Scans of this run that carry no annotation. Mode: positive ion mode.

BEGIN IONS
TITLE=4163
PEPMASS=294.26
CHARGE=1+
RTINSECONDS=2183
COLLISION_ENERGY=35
172.97 2
249.02 100
250.05 9
END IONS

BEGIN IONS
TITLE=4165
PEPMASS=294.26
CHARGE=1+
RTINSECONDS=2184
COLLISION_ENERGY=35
173.01 2
249.02 100
250.03 10
END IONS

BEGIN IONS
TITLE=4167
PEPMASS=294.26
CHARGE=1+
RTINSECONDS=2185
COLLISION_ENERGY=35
173.13 3
249.09 100
250.11 8
END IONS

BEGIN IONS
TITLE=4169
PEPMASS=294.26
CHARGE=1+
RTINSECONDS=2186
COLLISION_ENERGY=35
173.03 2
249.07 100
250.12 9
END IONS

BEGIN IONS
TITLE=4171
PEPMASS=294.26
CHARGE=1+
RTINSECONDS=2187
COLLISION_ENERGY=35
173.03 3
249.07 100
250.08 10
END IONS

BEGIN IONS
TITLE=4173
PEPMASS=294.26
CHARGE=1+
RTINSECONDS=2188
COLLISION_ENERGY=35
173.02 3
248.99 100
250.03 10
END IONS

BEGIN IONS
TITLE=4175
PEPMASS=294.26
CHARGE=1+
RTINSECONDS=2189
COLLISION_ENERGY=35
173.06 3
249.04 100
250.17 10
END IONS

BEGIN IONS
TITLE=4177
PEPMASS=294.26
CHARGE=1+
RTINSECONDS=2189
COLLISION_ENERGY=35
173.14 2
248.98 100
250.08 10
END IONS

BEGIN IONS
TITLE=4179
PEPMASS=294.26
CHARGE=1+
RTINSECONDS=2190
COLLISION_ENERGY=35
173.07 3
249.03 100
250.11 10
END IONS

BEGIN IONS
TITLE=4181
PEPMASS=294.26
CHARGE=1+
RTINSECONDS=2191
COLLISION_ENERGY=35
173.01 3
249.09 100
250.16 8
END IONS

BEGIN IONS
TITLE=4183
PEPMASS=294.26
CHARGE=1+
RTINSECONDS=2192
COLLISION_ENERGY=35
173.03 2
249.05 100
250.16 11
END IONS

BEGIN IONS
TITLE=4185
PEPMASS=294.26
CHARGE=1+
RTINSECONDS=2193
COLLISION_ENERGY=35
173.07 2
249.04 100
250.01 12
END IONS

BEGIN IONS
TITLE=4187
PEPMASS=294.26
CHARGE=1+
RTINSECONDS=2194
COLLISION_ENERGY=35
172.98 3
248.99 100
250.11 8
END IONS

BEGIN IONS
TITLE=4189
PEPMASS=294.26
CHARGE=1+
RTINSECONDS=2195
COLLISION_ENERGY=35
172.97 3
249.07 100
250.15 10
END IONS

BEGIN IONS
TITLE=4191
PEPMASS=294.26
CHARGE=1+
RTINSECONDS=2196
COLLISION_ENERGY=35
173.04 2
249.02 100
250.14 9
END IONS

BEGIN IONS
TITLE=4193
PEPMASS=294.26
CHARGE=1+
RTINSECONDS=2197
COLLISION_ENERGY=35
173.02 2
249.06 100
250.09 9
END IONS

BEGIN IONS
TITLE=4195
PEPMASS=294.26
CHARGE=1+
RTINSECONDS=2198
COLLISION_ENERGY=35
173.11 2
249.03 100
250.08 10
END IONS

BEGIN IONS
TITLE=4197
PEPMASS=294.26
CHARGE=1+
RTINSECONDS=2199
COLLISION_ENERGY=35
173.00 2
248.99 100
250.06 10
END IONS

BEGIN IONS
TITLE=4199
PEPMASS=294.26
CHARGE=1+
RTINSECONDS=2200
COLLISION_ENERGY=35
173.04 3
248.99 100
250.02 12
END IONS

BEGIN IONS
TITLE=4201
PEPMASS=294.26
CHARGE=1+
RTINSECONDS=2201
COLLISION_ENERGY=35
173.04 2
249.01 100
250.10 9
END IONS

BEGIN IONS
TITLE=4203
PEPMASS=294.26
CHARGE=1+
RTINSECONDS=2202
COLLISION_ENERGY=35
173.12 2
249.00 100
250.04 10
END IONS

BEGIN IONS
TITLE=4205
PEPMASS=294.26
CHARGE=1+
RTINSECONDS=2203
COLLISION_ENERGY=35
173.06 2
249.01 100
250.09 10
END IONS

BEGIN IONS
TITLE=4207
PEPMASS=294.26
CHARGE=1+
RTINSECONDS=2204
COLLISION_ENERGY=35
173.00 2
249.01 100
250.09 9
END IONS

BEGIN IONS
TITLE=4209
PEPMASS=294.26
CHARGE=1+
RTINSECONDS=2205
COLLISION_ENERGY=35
173.09 2
249.09 100
250.13 10
END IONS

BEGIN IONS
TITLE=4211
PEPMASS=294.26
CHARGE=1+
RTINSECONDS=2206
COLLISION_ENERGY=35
173.06 2
249.08 100
250.07 11
END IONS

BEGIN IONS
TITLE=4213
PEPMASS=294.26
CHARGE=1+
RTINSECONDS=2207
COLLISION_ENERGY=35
173.10 3
249.05 100
250.07 9
END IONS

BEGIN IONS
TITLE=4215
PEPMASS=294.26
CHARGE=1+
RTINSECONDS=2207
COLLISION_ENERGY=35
173.11 3
249.01 100
250.03 10
END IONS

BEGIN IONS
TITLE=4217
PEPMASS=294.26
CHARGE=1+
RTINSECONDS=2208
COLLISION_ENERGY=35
172.96 3
249.08 100
250.16 11
END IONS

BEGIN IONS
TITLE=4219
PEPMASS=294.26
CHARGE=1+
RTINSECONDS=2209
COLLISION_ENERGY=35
173.06 2
249.04 100
250.14 9
END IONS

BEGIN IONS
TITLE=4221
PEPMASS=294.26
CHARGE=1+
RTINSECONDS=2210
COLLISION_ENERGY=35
173.05 2
249.02 100
249.99 9
END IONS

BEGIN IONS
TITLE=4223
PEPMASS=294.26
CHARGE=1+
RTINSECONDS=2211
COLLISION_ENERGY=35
173.21 2
249.06 100
250.06 11
END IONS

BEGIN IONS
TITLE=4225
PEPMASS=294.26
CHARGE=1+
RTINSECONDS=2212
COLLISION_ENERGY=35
172.96 2
249.07 100
250.17 10
END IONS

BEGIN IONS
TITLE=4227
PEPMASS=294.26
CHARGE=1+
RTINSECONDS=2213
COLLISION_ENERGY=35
173.02 2
248.99 100
250.05 11
END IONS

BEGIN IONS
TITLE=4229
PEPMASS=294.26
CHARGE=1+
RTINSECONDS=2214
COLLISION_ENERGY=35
173.09 2
249.05 100
250.12 11
END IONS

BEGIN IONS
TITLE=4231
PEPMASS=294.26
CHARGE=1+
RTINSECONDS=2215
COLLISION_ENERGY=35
173.07 3
249.05 100
250.06 7
END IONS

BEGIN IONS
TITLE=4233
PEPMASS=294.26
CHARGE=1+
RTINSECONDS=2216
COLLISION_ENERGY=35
173.02 3
249.01 100
250.10 12
END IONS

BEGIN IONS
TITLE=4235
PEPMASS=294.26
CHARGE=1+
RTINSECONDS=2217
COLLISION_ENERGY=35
173.06 2
249.07 100
250.05 10
END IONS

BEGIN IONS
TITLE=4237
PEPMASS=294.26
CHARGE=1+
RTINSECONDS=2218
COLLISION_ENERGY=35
172.95 2
249.03 100
249.99 8
END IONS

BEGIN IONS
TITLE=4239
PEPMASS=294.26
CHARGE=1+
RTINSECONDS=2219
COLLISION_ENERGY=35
173.16 2
249.02 100
250.13 11
END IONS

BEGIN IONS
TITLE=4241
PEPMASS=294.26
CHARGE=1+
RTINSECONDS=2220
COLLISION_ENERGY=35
173.04 2
249.00 100
250.06 10
END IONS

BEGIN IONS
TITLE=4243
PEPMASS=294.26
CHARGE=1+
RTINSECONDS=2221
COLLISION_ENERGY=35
173.03 3
249.01 100
250.07 11
END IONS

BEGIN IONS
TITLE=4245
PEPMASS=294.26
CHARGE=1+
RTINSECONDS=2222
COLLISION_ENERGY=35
172.99 2
249.02 100
250.12 9
END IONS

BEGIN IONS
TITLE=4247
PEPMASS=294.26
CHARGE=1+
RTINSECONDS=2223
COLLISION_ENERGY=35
172.99 2
249.03 100
250.03 10
END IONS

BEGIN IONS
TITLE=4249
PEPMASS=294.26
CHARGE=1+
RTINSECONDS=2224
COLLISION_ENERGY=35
173.01 3
249.05 100
250.00 8
END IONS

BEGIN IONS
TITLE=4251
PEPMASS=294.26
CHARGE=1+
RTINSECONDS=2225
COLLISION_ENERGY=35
173.04 3
249.04 100
250.14 11
END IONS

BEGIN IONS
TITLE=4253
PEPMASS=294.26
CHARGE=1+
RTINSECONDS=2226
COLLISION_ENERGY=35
172.99 2
249.04 100
250.16 9
END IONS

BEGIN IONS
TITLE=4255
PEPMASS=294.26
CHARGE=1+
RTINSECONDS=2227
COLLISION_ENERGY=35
173.02 3
249.01 100
250.01 9
END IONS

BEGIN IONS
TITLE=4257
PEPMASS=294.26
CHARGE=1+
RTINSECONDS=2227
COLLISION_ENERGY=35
173.00 2
249.06 100
250.06 9
END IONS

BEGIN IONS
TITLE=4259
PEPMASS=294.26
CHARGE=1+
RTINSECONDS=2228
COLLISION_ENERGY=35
173.06 2
249.05 100
250.03 9
END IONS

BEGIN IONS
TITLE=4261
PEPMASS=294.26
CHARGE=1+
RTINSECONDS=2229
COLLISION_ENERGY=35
173.18 2
249.03 100
250.04 10
END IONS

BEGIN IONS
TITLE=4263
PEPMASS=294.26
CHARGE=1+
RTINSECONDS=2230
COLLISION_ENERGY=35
173.05 3
249.07 100
250.16 10
END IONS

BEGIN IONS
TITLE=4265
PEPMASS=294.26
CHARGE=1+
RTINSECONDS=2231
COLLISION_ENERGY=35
173.06 2
249.08 100
250.05 9
END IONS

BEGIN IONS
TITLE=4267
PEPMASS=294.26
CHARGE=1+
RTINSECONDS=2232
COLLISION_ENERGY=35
173.15 2
249.01 100
250.10 10
END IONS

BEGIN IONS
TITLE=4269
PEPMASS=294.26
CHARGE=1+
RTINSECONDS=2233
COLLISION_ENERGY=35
173.12 3
248.98 100
250.07 9
END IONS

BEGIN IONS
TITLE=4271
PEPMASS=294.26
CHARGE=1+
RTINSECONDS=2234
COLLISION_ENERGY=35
173.05 3
249.03 100
250.14 10
END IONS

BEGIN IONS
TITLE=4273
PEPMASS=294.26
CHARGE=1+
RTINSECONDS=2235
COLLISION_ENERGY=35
173.03 2
249.00 100
250.09 11
END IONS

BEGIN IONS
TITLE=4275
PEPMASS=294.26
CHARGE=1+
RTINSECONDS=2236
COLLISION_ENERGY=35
173.04 2
249.01 100
250.06 9
END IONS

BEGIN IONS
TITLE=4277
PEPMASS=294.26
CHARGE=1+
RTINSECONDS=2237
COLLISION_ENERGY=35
173.10 2
249.05 100
250.09 11
END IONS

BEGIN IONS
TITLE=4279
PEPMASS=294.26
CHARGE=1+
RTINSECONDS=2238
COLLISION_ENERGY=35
173.00 3
249.05 100
250.07 10
END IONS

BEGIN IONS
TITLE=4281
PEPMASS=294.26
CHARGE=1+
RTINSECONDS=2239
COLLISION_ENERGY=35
173.06 4
249.00 100
250.04 12
END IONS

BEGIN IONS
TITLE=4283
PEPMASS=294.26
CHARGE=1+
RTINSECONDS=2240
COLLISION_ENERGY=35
173.08 3
249.06 100
250.16 11
END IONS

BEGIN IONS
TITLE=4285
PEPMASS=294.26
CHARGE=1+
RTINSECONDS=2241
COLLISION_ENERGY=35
173.00 2
249.06 100
250.17 11
END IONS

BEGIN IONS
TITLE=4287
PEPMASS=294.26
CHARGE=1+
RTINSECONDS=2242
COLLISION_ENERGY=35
173.06 2
249.09 100
250.07 10
END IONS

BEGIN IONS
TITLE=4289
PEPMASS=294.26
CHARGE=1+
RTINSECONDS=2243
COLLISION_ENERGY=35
173.13 2
249.03 100
250.11 10
END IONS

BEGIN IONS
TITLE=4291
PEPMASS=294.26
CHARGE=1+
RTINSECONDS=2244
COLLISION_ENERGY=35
173.07 3
249.03 100
250.11 10
END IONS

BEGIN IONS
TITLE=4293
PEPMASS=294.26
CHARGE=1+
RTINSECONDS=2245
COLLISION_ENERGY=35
173.09 2
249.03 100
250.15 10
END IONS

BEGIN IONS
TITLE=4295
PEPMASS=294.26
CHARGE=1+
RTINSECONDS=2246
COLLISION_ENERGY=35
172.95 2
249.06 100
250.04 10
END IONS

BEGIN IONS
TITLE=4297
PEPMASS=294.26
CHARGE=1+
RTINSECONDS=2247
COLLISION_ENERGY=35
173.08 2
249.04 100
250.06 10
END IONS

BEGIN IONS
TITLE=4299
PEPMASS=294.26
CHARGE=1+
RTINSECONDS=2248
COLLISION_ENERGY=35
173.00 1
249.04 100
250.10 10
END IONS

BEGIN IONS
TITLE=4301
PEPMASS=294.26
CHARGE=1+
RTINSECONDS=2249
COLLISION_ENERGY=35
173.02 3
249.00 100
250.03 9
END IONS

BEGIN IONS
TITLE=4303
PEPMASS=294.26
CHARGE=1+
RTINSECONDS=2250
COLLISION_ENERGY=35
173.12 2
249.04 100
250.02 11
END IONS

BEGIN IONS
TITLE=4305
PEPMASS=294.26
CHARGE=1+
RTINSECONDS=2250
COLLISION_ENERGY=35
173.01 2
249.04 100
250.02 9
END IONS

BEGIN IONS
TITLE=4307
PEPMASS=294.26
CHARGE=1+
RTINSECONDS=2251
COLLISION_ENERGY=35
173.06 3
248.99 100
250.09 10
END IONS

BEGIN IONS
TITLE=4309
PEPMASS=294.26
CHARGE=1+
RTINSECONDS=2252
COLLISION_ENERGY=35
173.01 2
249.08 100
250.06 11
END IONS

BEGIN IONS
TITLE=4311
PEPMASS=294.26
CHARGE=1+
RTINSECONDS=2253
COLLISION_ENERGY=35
173.15 2
249.05 100
250.19 9
END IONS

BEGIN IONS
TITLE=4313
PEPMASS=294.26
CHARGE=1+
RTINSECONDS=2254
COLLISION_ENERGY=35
173.06 2
249.04 100
249.98 9
END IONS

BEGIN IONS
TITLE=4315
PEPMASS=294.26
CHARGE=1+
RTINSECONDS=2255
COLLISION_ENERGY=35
173.06 2
249.03 100
250.12 10
END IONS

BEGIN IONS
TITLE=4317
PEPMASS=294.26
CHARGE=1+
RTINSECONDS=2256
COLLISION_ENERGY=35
173.06 2
249.04 100
250.10 8
END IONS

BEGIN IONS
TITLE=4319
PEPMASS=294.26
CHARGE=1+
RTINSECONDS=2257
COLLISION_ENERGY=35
173.11 2
249.09 100
250.07 9
END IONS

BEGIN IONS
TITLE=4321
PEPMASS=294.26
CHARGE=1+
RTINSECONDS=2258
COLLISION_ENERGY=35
172.99 2
249.09 100
250.14 10
END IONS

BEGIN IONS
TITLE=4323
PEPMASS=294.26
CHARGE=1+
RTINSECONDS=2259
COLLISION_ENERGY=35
172.96 2
249.03 100
250.01 9
END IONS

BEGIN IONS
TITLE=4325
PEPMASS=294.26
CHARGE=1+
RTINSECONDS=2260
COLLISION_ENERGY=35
173.16 3
249.02 100
250.02 8
END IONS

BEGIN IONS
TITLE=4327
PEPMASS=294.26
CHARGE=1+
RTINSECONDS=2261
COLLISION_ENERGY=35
173.12 2
249.06 100
250.06 9
END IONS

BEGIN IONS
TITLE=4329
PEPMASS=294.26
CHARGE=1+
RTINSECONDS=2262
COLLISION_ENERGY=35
173.05 2
249.06 100
250.13 7
END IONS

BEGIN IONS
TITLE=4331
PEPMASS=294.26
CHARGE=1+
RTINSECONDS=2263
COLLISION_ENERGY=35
173.03 3
249.07 100
250.13 10
END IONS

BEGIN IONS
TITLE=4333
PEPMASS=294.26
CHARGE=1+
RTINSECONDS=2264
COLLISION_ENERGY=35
172.96 2
248.99 100
250.10 10
END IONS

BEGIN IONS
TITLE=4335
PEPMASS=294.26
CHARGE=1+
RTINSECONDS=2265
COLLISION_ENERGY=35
173.05 2
249.04 100
250.13 9
END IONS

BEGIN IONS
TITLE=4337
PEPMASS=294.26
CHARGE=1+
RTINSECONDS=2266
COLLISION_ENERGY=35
173.03 2
249.08 100
250.08 9
END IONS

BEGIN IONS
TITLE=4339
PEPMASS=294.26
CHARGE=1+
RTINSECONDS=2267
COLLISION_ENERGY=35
173.08 3
249.05 100
250.16 10
END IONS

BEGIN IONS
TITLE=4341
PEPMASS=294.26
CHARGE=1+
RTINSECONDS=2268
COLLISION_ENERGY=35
173.04 2
249.06 100
250.17 9
END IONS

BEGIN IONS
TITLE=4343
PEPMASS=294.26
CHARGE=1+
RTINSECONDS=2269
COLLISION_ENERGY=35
173.08 2
249.05 100
250.14 11
END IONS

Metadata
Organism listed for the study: Arabidopsis thaliana
Acquired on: LTQ-FT (Thermo Fisher Scientific)
Run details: organism: Arabidopsis thaliana; tissue: culture cell; ecotype: T87
Data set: Arabidopsis thaliana T87 culture cell metabolite analysis
Accession: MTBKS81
